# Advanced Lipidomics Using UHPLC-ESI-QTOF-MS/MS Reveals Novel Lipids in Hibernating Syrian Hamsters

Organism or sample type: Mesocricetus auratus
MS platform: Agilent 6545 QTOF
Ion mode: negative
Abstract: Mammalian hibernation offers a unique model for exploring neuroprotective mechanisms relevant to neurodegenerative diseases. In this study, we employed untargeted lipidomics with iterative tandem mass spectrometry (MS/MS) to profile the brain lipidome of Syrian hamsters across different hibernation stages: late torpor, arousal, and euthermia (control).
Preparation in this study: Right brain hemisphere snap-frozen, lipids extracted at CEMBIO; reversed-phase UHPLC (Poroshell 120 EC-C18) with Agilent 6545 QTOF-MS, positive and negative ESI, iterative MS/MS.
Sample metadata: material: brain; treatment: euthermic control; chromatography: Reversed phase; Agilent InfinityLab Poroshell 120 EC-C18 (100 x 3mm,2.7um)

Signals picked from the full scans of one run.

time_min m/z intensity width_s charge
12.06 796.666 8.3e3 3 1
12.06 1037.711 7.3e3 3 -
12.06 746.591 7.3e3 3 1
12.06 778.606 6.7e3 9 1
12.06 387.025 5.6e3 5 -
12.06 700.595 5.4e3 3 -
12.06 579.516 5.3e3 2 1
12.06 701.602 5.0e3 3 1
12.06 866.588 4.2e3 6 1
12.06 642.558 3.8e3 2 1
12.06 1036.772 3.7e3 4 1
12.06 720.577 3.5e3 3 -
12.06 938.688 3.3e3 3 1
12.06 1119.714 3.1e3 3 1
12.06 910.660 2.8e3 3 1
12.06 752.603 2.5e3 3 -
12.06 638.605 2.4e3 3 -
12.06 622.476 2.3e3 16 -
12.06 674.582 2.3e3 2 -
12.06 606.582 1.8e3 2 -
12.06 796.569 1.6e3 11 -
12.06 972.735 1.6e3 2 -
12.06 121.029 1.3e3 3 -
12.06 663.516 1.3e3 2 -
12.06 205.159 1.1e3 3 -
12.07 381.372 8.3e3 23 1
12.07 636.592 6.7e3 3 1
12.07 699.587 6.7e3 3 -
12.07 698.587 6.7e3 3 -
12.07 305.022 5.2e3 5 -
12.07 365.266 4.3e3 359 -
12.07 469.027 3.9e3 5 -
12.07 337.234 3.7e3 362 -
12.07 891.711 3.5e3 2 -
12.07 511.016 2.9e3 4 -
12.07 689.526 2.9e3 2 -
12.07 948.591 2.2e3 5 -
12.07 672.570 2.2e3 2 -
12.07 593.019 1.9e3 3 -
12.07 537.487 1.9e3 29 -
12.07 973.723 1.6e3 3 -
12.07 974.606 1.6e3 4 -
12.07 429.013 1.3e3 2 -
12.07 271.227 1.2e3 9 -
12.07 709.608 4.7e3 3 -
12.07 1000.738 4.4e3 3 1
12.07 897.672 4.0e3 3 -
12.07 1024.757 3.8e3 3 1
12.07 475.406 2.8e3 15 -
12.07 455.277 1.8e3 5 -
12.07 593.550 1.7e3 17 -
12.07 878.588 1.1e3 5 -
12.08 1038.711 5.3e3 4 1
12.08 978.683 2.3e3 2 -
12.08 696.550 1.6e3 18 -
12.08 901.711 1.5e3 6 -
12.08 738.596 1.4e3 19 -
12.08 1059.764 9.9e2 3 1
12.09 928.670 8.6e3 2 1
12.09 840.692 6.9e3 5 1
12.09 1002.599 6.8e3 5 1
12.09 960.740 5.4e3 2 1
12.09 1026.753 5.2e3 3 1
12.09 896.680 4.4e3 2 -
12.09 974.658 3.1e3 3 -
12.09 1060.686 2.5e3 2 -
12.09 1084.602 2.5e3 6 -
12.09 751.606 1.9e3 19 -
12.09 903.689 1.9e3 5 1
12.09 868.605 1.7e3 11 -
12.09 721.605 1.5e3 3 -
12.09 650.301 1.5e3 5 -
12.09 710.566 1.5e3 14 -
12.09 1009.746 1.3e3 2 -
12.09 1038.781 1.1e3 4 -
12.09 187.096 1.1e3 9 -
12.10 1572.275 5.6e3 2 1
12.10 812.616 4.1e3 3 1
12.10 994.716 3.5e3 3 1
12.10 730.575 3.2e3 3 -
12.10 817.641 3.0e3 3 -
12.10 786.604 2.6e3 4 -
12.10 1598.290 2.0e3 2 1
12.10 894.613 1.9e3 5 -
12.10 934.695 1.6e3 3 -
12.10 482.428 1.3e3 29 -
12.11 910.698 5.2e3 3 1
12.11 1110.947 4.1e3 3 1
12.11 966.687 2.9e3 3 1
12.11 843.656 2.4e3 3 -
12.11 841.569 1.9e3 5 -
12.11 944.700 1.5e3 2 -
12.11 1016.768 1.4e3 2 -
12.11 1515.189 1.4e3 2 -
12.12 990.682 8.4e3 3 1
12.12 1104.868 3.8e3 3 1
12.12 1118.884 3.5e3 3 1
12.12 906.603 3.2e3 3 1
12.12 1152.868 3.2e3 3 1
12.12 1138.852 2.9e3 3 1
